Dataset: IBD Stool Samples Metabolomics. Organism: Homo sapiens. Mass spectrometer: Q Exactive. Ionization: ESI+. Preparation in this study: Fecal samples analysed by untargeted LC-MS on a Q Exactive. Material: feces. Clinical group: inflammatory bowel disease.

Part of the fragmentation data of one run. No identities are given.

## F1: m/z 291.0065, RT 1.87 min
major [>10%]: [131.9745	196.0060	205.9903	224.0005	267.9906	268.9934]
minor [<10%]: [134.0605	225.0028	286.0013	291.0074]

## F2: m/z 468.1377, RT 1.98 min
major [>10%]: [252.0243	273.0847	274.0879]
minor [<10%]: [62.9008	91.8897	226.0381	237.0002	316.8014	385.0734	409.2148]

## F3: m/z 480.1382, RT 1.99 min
major [>10%]: [230.0426	273.0848	274.0880]
minor [<10%]: [91.8894	124.0511	179.0146	231.0742	253.1009	262.7058	384.9491]

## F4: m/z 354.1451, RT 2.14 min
major [>10%]: [84.0809	309.0875	354.1450]
minor [<10%]: [55.0286	60.0708	72.0813	72.9242	78.1105	165.0234	326.3679]

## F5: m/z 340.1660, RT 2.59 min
major [>10%]: [267.1133	340.1659]
minor [<10%]: [70.0655	84.0807	90.9768	160.9328	251.2624	268.1207	294.0684	306.0690]

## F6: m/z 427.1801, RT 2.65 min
major [>10%]: [340.1480	341.1515	427.1803]
minor [<10%]: [72.0812	267.0955	268.1028	295.0907	336.1707]

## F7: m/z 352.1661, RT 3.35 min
major [>10%]: [80.9482	91.8892	182.0643	279.1133	352.1658]
minor [<10%]: [90.9767	120.0811	158.1816	168.1022	280.1208]

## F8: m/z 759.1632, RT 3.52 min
major [>10%]: [384.0569	385.0617	402.0678	403.0703]
minor [<10%]: [91.8887	140.0389	152.8213	274.2593	335.3094	351.7938]

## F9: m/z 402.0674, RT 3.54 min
major [>10%]: [267.0623	269.0555	282.0859	337.0915	338.0946	383.1340	384.0569	384.1378	385.0602	402.0676]

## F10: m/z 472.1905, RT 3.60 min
major [>10%]: [164.0708	347.1062	348.1099]
minor [<10%]: [91.8896	108.0445	128.9937	166.0865	180.0481	305.1964	329.0950]

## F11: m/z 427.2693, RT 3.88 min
major [>10%]: [91.8895	409.1748	427.2674]
minor [<10%]: [86.8844	239.2974	253.7475	276.8803	330.3335	356.7877]

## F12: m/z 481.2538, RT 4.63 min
major [>10%]: [90.9768	435.2487	436.2511]
minor [<10%]: [91.8875	91.8900	127.9184	213.9227	299.1404	407.7457	443.2502]

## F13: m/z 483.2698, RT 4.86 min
major [>10%]: [90.9767	437.2361	437.2641	438.2668]
minor [<10%]: [178.1321	291.6895	299.2581	333.9247	380.8069	448.3232]

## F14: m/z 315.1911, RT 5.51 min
major [>10%]: [64.9779	90.9768	315.1911]
minor [<10%]: [81.1113	105.0698	109.1015	167.2085	227.1206	246.9449	297.2380]

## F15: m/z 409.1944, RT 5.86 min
major [>10%]: [90.9768	341.2067	342.2097]
minor [<10%]: [80.9481	85.0337	86.0966	91.8901	106.9554	199.9158	310.3493]

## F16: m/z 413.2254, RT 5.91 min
major [>10%]: [271.1541	345.2380	346.2413]
minor [<10%]: [71.0859	89.0599	119.0858	121.0650	133.0862	151.0755	165.0916]

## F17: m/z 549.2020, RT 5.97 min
major [>10%]: [90.9767	345.2380	346.2415]
minor [<10%]: [58.0287	77.0679	158.9644	189.0517	261.9374	268.1878	413.2281]

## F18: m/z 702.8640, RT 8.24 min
major [>10%]: [90.9767	158.9642	226.9517	362.9265]
minor [<10%]: [91.8873	91.8903	227.9549	294.9390]

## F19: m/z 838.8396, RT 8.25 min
major [>10%]: [90.9767	158.9642	226.9517]
minor [<10%]: [201.1319	294.9391	362.9267	430.9147	458.3231	634.4142	812.4174]
